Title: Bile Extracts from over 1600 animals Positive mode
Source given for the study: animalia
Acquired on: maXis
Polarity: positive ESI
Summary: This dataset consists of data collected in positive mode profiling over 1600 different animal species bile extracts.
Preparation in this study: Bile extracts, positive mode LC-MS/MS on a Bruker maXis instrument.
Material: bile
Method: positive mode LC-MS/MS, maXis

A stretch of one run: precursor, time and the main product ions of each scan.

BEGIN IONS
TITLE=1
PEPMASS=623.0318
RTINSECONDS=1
125.990 5
269.936 5
287.947 5
289.944 6
290.926 5
329.959 5
331.954 13
351.958 8
353.957 5
373.963 5
393.971 24
413.977 14
415.971 16
455.987 25
457.982 8
475.995 27
477.988 40
478.987 7
540.006 100
541.011 13
558.018 37
623.032 90
END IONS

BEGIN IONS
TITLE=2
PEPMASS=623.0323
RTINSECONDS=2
269.937 6
287.946 5
289.942 9
290.926 5
291.933 5
329.955 4
331.952 14
351.960 10
353.955 6
393.968 27
395.964 4
413.976 17
415.971 17
455.987 22
457.983 9
475.992 23
477.990 40
478.979 6
540.005 100
541.009 13
558.017 39
623.032 97
END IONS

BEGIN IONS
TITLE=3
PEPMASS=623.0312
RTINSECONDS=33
287.947 6
289.941 6
290.924 6
309.946 5
311.952 5
331.953 16
351.960 8
353.957 5
393.969 30
395.967 5
413.976 17
415.968 16
455.986 16
457.974 6
475.997 27
477.989 47
478.992 5
540.007 100
541.011 12
558.018 38
559.024 7
623.034 98
END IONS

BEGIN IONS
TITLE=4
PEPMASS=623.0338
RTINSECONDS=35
125.989 5
269.937 6
287.948 5
289.943 9
290.927 5
291.942 7
329.958 5
331.951 14
351.958 11
353.960 8
393.969 27
413.973 15
415.970 18
455.986 24
457.984 7
475.993 25
477.986 42
478.988 6
540.007 100
541.003 14
558.015 33
623.031 98
END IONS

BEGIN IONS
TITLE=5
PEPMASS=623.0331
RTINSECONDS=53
269.935 5
287.948 5
289.942 7
290.925 5
291.936 5
331.954 11
351.957 10
353.953 6
373.963 5
393.970 26
395.967 4
413.977 16
415.970 15
455.987 20
457.985 8
475.993 26
477.987 42
478.984 6
540.006 100
541.009 12
558.014 30
623.031 92
END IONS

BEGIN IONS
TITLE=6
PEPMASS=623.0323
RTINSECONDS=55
204.974 4
269.936 4
289.944 8
290.926 5
311.950 5
331.954 12
351.960 9
353.954 4
373.961 5
393.970 19
395.966 5
413.978 15
415.969 15
455.986 18
457.980 6
475.994 24
477.989 38
478.986 6
540.006 100
541.007 11
558.018 32
623.032 86
END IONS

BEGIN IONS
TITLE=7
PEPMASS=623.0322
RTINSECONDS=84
125.990 4
269.936 4
287.950 5
289.945 6
290.928 4
331.951 11
333.947 5
351.957 8
353.953 5
393.971 25
395.961 4
413.974 14
415.973 14
455.988 20
457.985 6
475.993 23
477.989 37
540.006 95
541.009 12
558.017 32
559.023 4
623.032 100
END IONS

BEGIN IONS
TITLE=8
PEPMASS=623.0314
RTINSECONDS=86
287.942 5
289.944 8
290.925 7
291.938 5
309.951 5
331.954 14
351.958 10
353.955 5
373.966 5
393.968 24
413.976 16
415.974 16
455.987 23
457.980 8
475.993 24
477.989 41
478.987 5
540.006 100
541.011 14
558.016 36
559.022 6
623.031 98
END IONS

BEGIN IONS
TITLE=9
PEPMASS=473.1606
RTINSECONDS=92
120.044 11
121.031 8
162.008 2
162.055 100
163.056 10
END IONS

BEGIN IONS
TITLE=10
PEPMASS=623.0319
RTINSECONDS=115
125.992 5
269.936 5
289.942 8
291.941 5
331.952 12
333.951 5
351.960 9
353.956 5
373.962 5
393.969 22
413.977 18
415.970 14
455.987 22
457.986 7
475.994 22
477.988 42
478.991 7
540.006 100
541.008 13
558.016 36
559.022 5
623.033 91
END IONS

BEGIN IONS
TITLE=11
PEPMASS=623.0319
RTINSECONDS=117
287.949 6
289.942 9
290.927 5
329.956 5
331.955 13
333.945 5
351.956 9
353.956 6
393.969 25
395.967 6
413.976 18
415.971 16
455.988 23
457.979 6
475.992 22
477.989 40
478.990 5
540.006 100
541.010 14
558.018 36
559.014 5
623.030 94
END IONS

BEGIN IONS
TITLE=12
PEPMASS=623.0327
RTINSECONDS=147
289.944 7
290.929 5
291.938 5
329.958 4
331.954 13
351.961 8
353.953 5
373.965 5
393.969 26
413.971 14
415.972 14
416.962 4
455.986 23
457.984 7
475.995 27
477.988 35
478.990 7
540.005 100
541.008 10
558.018 35
559.020 5
623.030 85
END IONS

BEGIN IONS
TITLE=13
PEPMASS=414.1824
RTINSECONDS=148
104.108 30
125.001 17
136.059 10
148.062 4
157.132 4
162.040 9
184.073 100
185.082 11
186.077 6
192.065 4
198.079 7
205.088 4
213.108 4
215.095 5
231.127 10
232.127 6
238.077 4
272.089 4
294.166 4
397.183 6
412.106 4
414.186 5
END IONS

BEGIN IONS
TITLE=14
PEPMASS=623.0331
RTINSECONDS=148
125.990 5
269.936 5
289.943 8
291.940 5
331.951 12
333.949 5
351.956 10
353.955 4
393.971 25
395.968 6
413.976 14
415.973 17
455.987 21
457.985 7
475.994 23
477.989 45
478.989 5
540.006 100
541.011 11
558.014 32
559.018 5
623.032 86
END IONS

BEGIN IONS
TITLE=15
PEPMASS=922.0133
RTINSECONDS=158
130.054 1
146.078 1
212.075 1
279.072 1
301.073 17
302.071 4
303.073 2
305.135 1
363.198 1
365.106 1
419.217 1
522.172 1
677.982 4
790.000 5
922.014 100
END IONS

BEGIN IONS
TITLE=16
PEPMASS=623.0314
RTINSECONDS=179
267.940 4
287.946 5
289.943 8
291.935 5
331.955 14
333.948 4
351.959 9
353.954 4
371.970 4
373.966 5
393.971 22
413.975 16
415.970 13
455.988 23
457.986 5
475.991 25
477.990 42
478.968 4
540.005 100
541.005 11
558.017 32
623.032 93
END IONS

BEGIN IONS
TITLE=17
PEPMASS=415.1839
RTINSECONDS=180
107.048 58
108.053 12
114.066 41
134.098 29
162.119 17
173.131 13
177.138 100
184.071 40
189.103 26
189.136 11
197.094 14
201.135 23
205.092 13
255.111 16
263.132 25
281.146 19
283.176 46
291.135 17
295.148 27
309.143 65
336.105 12
415.183 42
END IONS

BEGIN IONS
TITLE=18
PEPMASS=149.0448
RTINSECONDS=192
98.040 28
103.033 36
115.008 25
130.063 47
133.013 100
134.020 27
END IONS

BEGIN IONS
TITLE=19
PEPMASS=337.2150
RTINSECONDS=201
115.090 20
129.101 30
130.086 13
143.082 100
143.118 52
147.116 52
157.133 14
169.097 12
171.113 26
177.112 12
185.127 18
187.142 15
211.144 13
214.118 75
215.131 23
230.151 25
248.120 18
248.156 69
249.166 23
251.080 14
256.157 15
327.202 19
END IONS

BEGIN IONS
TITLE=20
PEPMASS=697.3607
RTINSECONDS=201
136.078 3
146.062 3
177.108 3
184.051 2
184.073 3
200.152 2
201.115 2
212.093 2
213.114 2
232.115 2
233.127 3
237.087 3
242.122 2
255.110 2
283.105 3
301.115 2
302.113 2
316.131 4
334.135 11
335.134 2
458.217 2
697.363 100
END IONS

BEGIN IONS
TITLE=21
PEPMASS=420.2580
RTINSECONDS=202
107.084 23
120.086 14
121.100 25
135.116 18
147.080 20
171.112 20
189.118 25
193.123 21
195.150 19
211.134 27
241.155 42
243.171 15
255.167 25
273.183 100
274.192 22
291.195 72
292.206 17
302.203 19
309.193 21
320.211 31
338.201 25
338.226 18
END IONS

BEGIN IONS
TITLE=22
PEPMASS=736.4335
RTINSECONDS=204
99.046 12
111.043 22
131.071 18
133.086 100
155.045 11
155.072 39
173.079 16
177.111 53
195.118 26
199.100 21
219.129 11
221.136 13
226.119 12
243.128 11
245.115 12
261.130 14
283.170 16
287.147 17
331.172 26
486.177 11
719.409 29
736.428 16
END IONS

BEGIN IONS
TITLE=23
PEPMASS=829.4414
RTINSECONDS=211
143.084 5
168.074 4
177.114 6
184.071 3
215.140 6
243.138 3
250.098 4
252.028 4
301.096 4
323.161 3
341.182 3
355.071 5
358.118 3
373.202 3
500.191 3
604.217 3
618.147 3
638.255 3
697.405 3
792.442 3
827.476 3
829.444 100
END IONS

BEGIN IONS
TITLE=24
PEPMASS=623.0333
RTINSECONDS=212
125.992 4
287.943 4
289.942 7
291.937 4
331.952 12
333.948 4
351.959 7
353.957 5
371.969 4
373.962 4
393.971 21
413.978 12
415.973 14
455.986 19
457.981 7
475.993 18
477.987 37
478.986 5
540.006 100
541.010 12
558.019 33
623.033 97
END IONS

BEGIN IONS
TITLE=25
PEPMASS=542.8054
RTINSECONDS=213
133.085 100
151.096 35
155.071 65
173.077 41
177.108 38
199.099 42
217.106 58
243.121 54
261.133 57
283.180 32
287.147 65
305.164 58
349.180 58
375.210 37
381.203 35
393.207 72
399.216 75
400.217 31
437.234 74
481.260 57
524.234 73
525.266 38
END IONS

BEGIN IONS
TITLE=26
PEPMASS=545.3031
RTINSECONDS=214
111.042 25
133.086 93
141.015 20
155.072 33
175.095 24
177.112 38
199.097 48
239.151 25
243.129 37
253.196 19
271.202 22
287.149 21
289.219 31
305.155 23
313.215 39
331.229 39
349.187 33
349.233 100
350.240 29
393.209 21
437.236 24
524.238 22
END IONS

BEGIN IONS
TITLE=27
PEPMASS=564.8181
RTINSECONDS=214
133.086 100
155.069 25
173.076 15
177.111 37
184.074 16
199.096 23
217.106 40
239.143 19
241.151 17
243.124 31
261.129 41
287.142 27
305.154 35
306.155 14
331.174 16
349.178 40
352.135 19
375.200 15
389.227 26
393.206 48
437.235 39
481.265 34
END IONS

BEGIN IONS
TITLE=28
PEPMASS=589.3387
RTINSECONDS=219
111.043 22
113.060 15
133.087 100
137.059 20
146.166 11
155.071 26
175.090 12
177.109 37
195.121 26
199.095 30
201.111 15
221.134 13
239.149 26
243.121 28
244.124 13
287.148 16
327.205 12
331.170 15
375.206 11
393.206 21
437.237 12
586.308 12
END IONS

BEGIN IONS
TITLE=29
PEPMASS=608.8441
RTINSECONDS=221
111.043 16
113.059 18
133.086 100
137.060 23
155.071 18
175.098 16
177.110 64
184.072 31
195.123 22
199.096 23
221.141 15
239.142 17
243.124 35
287.153 24
305.150 15
327.203 20
349.175 16
393.213 22
437.212 17
437.241 25
481.254 27
525.287 18
END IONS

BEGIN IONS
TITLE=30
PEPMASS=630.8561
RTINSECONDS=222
111.046 21
113.059 15
133.086 100
155.072 24
175.094 14
177.113 60
195.123 18
199.097 32
217.107 17
239.144 18
243.124 34
261.127 13
283.174 15
287.148 19
305.157 20
331.171 18
349.180 28
371.225 13
393.206 27
437.239 32
481.257 28
525.281 18
END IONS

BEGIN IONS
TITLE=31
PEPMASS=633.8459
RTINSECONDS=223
111.042 13
133.087 100
137.061 12
155.071 21
169.095 10
177.112 38
195.127 10
199.098 25
221.135 15
239.148 11
243.119 16
261.134 12
283.175 13
287.149 18
327.203 10
331.172 14
371.225 10
437.236 13
525.288 11
553.146 12
571.155 10
633.844 31
END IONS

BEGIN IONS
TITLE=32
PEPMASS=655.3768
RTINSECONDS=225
111.043 11
131.067 11
133.086 100
134.091 10
137.057 11
155.068 12
175.101 14
177.111 42
195.124 12
199.096 10
239.151 10
243.122 19
283.170 13
287.148 9
331.173 10
349.183 11
393.208 11
437.234 9
481.260 12
525.287 10
533.347 11
653.329 9
END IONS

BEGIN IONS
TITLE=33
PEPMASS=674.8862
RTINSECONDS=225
111.043 13
133.086 100
155.069 16
177.111 54
199.095 19
217.104 20
239.147 15
243.122 19
261.127 22
283.173 15
287.149 18
305.153 24
327.199 20
331.173 14
349.187 24
371.229 15
393.209 33
437.236 47
481.259 44
525.288 30
569.306 17
673.362 13
END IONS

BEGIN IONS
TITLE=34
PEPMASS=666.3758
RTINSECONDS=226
133.086 100
173.076 13
177.111 33
178.117 14
199.089 12
217.105 14
221.141 15
243.123 14
261.125 13
283.179 17
305.154 17
327.203 14
333.135 16
349.177 23
437.233 23
481.250 27
507.290 15
525.291 23
569.323 23
613.346 16
622.034 14
664.296 11
END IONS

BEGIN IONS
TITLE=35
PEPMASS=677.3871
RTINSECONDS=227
133.085 100
155.070 16
157.083 9
177.112 58
195.119 12
199.101 9
217.109 10
239.146 20
255.111 17
283.174 24
287.149 18
315.134 41
327.200 16
331.178 11
349.186 14
393.214 8
415.257 10
419.219 10
437.239 12
481.260 9
569.322 9
674.337 16
END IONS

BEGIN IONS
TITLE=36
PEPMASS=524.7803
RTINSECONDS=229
126.020 36
136.075 79
171.148 100
172.151 18
175.119 44
184.072 29
199.145 76
208.067 17
215.143 22
230.121 18
233.135 19
251.117 20
255.102 17
256.140 18
268.147 18
284.137 24
313.219 23
331.220 36
344.181 20
349.221 18
367.221 16
404.217 25
END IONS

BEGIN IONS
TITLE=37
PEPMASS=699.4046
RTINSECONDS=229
133.086 100
137.052 14
137.063 15
155.071 23
175.102 15
177.112 58
181.091 13
195.129 13
199.098 14
203.225 38
205.099 18
221.136 14
239.142 21
243.120 21
283.182 15
287.158 13
365.280 19
375.202 18
419.225 14
478.264 20
507.289 16
697.364 21
END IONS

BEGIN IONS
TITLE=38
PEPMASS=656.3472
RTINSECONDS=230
126.020 3
133.089 3
184.074 9
203.213 3
205.105 4
208.062 3
255.111 8
315.133 5
464.277 3
465.282 3
513.299 4
513.322 4
531.331 71
532.270 5
532.333 20
533.326 6
574.357 3
638.259 4
638.344 18
639.350 8
640.339 3
656.347 100
END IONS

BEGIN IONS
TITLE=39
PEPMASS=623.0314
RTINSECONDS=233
269.935 4
287.945 4
289.941 6
331.953 10
333.947 4
351.958 9
353.955 5
373.964 4
393.970 20
395.965 4
413.975 15
415.972 13
455.985 18
457.985 6
475.995 20
477.989 34
478.988 5
540.006 100
541.008 13
558.017 30
623.032 96
END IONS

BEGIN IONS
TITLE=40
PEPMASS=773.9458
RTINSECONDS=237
319.241 2
337.250 15
338.255 4
462.266 100
463.269 29
464.267 9
480.276 43
481.280 13
482.277 4
498.287 28
499.290 9
500.290 3
516.298 11
517.301 4
END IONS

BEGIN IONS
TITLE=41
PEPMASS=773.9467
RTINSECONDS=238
319.240 2
337.251 15
338.253 4
462.265 100
463.269 30
464.267 8
480.276 44
481.281 13
482.277 4
498.286 30
499.289 9
500.288 3
516.297 11
517.302 3
END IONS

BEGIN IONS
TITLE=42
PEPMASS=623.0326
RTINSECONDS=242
269.937 5
287.945 4
289.942 7
290.927 5
329.958 5
331.953 12
333.949 5
351.958 10
353.955 5
373.967 6
393.969 25
413.978 16
415.972 17
455.988 21
457.984 6
475.994 26
477.989 40
478.983 6
540.007 100
541.010 12
558.017 33
623.032 97
END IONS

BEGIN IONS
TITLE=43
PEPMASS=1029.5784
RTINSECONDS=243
337.251 11
338.255 3
462.266 100
463.269 25
464.267 6
480.276 51
481.279 13
482.276 3
498.287 36
499.290 9
516.297 14
517.301 4
END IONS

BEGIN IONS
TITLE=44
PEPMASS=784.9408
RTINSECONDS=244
319.246 3
337.252 13
338.256 5
395.255 5
413.266 7
462.265 86
463.269 32
464.269 9
480.276 40
481.278 10
482.272 3
484.245 4
498.202 3
498.287 21
499.288 8
502.259 10
516.298 9
520.270 24
521.272 6
538.280 100
539.283 29
540.279 9
END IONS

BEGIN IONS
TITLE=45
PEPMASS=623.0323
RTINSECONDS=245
269.936 4
289.945 7
290.929 4
291.939 4
311.944 4
331.954 13
351.960 8
353.954 4
393.968 22
395.965 4
413.975 14
415.974 13
455.988 20
457.985 6
475.993 22
477.989 41
478.987 4
540.006 98
541.010 14
558.018 34
559.021 5
623.032 100
END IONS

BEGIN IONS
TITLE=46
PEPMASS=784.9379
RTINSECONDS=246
337.250 16
338.252 4
395.261 4
413.264 9
462.267 100
463.270 27
464.270 8
480.181 3
480.275 39
481.281 12
482.268 3
484.248 5
498.288 22
499.287 8
502.259 11
503.259 3
516.301 9
520.268 22
521.272 6
538.280 96
539.283 33
540.284 10
END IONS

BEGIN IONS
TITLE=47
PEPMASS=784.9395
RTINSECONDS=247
208.063 3
337.251 18
338.246 3
395.250 3
413.265 9
462.267 100
463.269 27
464.267 10
480.277 41
481.279 11
482.277 3
484.250 5
498.287 21
499.292 7
502.259 9
516.300 8
517.310 3
520.270 22
521.277 8
538.280 94
539.282 30
540.278 9
END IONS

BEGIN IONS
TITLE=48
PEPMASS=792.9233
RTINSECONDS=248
319.241 3
337.247 18
338.259 4
462.265 100
463.269 35
464.271 11
480.196 3
480.279 41
481.279 11
482.276 5
498.285 20
499.277 4
499.292 4
500.211 10
501.216 3
516.304 8
518.233 5
519.240 3
536.238 4
538.279 13
539.265 4
554.249 9
END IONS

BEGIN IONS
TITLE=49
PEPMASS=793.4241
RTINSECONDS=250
126.023 3
319.243 4
337.250 19
338.254 6
462.266 100
463.269 24
464.264 8
480.279 32
481.283 11
482.283 3
498.286 15
499.296 4
500.211 10
500.288 3
516.295 3
518.230 4
520.268 2
521.264 2
538.276 15
539.291 4
554.242 5
560.255 3
END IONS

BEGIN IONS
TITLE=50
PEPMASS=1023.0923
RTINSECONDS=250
337.246 6
462.266 92
463.269 25
464.275 15
465.265 3
480.275 92
481.280 27
482.280 11
483.276 2
498.151 3
498.286 100
499.290 30
500.289 9
516.297 59
517.297 19
518.290 7
538.282 3
1013.483 3
1013.578 18
1014.517 4
1014.592 12
1015.593 7
END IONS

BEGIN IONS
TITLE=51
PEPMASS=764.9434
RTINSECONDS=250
319.243 5
337.250 16
338.258 5
352.154 2
462.265 100
463.268 27
464.268 12
465.267 2
480.274 47
481.280 15
482.279 5
498.285 24
499.289 8
500.294 3
516.299 11
517.310 3
END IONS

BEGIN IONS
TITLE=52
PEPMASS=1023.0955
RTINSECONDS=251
337.250 6
462.150 3
462.266 85
463.268 23
464.270 13
465.264 2
480.277 93
481.278 22
482.282 15
483.286 3
498.286 100
499.291 31
500.287 9
501.289 3
516.298 57
517.230 3
517.302 15
518.293 5
538.275 5
1013.582 14
1014.591 13
1015.605 5
END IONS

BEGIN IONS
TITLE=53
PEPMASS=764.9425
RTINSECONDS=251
319.238 3
337.251 18
338.251 6
352.152 2
462.266 100
463.267 28
464.266 10
465.275 3
480.276 49
481.282 14
482.239 2
482.286 4
498.283 25
499.288 9
500.297 2
516.296 8
517.305 2
END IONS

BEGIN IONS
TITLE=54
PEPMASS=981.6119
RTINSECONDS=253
126.020 8
208.064 5
319.241 5
337.253 22
338.254 9
412.282 57
413.284 17
430.290 23
431.293 5
446.286 7
448.300 11
450.263 8
462.265 89
463.273 39
464.281 100
465.284 26
466.307 10
478.263 6
480.279 42
481.278 13
482.286 17
498.287 15
END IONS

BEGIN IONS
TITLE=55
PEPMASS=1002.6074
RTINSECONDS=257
339.266 3
464.281 100
465.284 38
466.282 11
482.291 18
483.294 6
500.302 4
END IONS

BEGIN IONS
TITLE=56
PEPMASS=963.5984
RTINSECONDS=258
317.229 3
328.190 2
335.233 17
336.239 5
353.241 8
371.254 5
410.266 16
411.266 7
412.275 7
413.281 2
428.277 32
429.281 7
430.292 6
446.287 67
447.289 19
448.287 5
464.173 3
464.285 100
465.286 24
466.289 7
482.292 9
483.298 3
END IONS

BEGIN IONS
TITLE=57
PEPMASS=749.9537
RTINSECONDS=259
201.164 2
339.267 3
464.280 100
465.284 32
466.281 9
482.291 12
483.295 4
500.300 2
END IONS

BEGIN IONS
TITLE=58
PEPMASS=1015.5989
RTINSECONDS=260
337.251 11
462.265 68
463.268 21
464.281 100
465.282 33
466.283 11
480.276 32
481.280 9
482.289 15
483.299 4
486.266 5
498.289 18
499.294 4
500.296 5
504.270 5
505.278 3
516.297 6
522.284 17
523.290 10
524.284 4
965.511 6
966.515 3
END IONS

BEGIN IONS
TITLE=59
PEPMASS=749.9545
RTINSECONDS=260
201.163 2
208.065 2
339.266 4
464.280 100
465.285 31
466.283 9
482.291 11
483.295 4
500.302 2
END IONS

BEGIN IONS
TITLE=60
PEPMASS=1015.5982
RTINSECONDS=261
337.250 9
339.268 4
462.266 62
463.267 17
464.280 100
465.284 32
466.282 10
480.278 28
481.280 7
482.287 15
483.295 5
486.264 6
498.288 13
499.294 4
500.297 3
504.273 6
505.278 5
516.301 5
522.284 21
523.287 9
524.275 3
965.514 6
END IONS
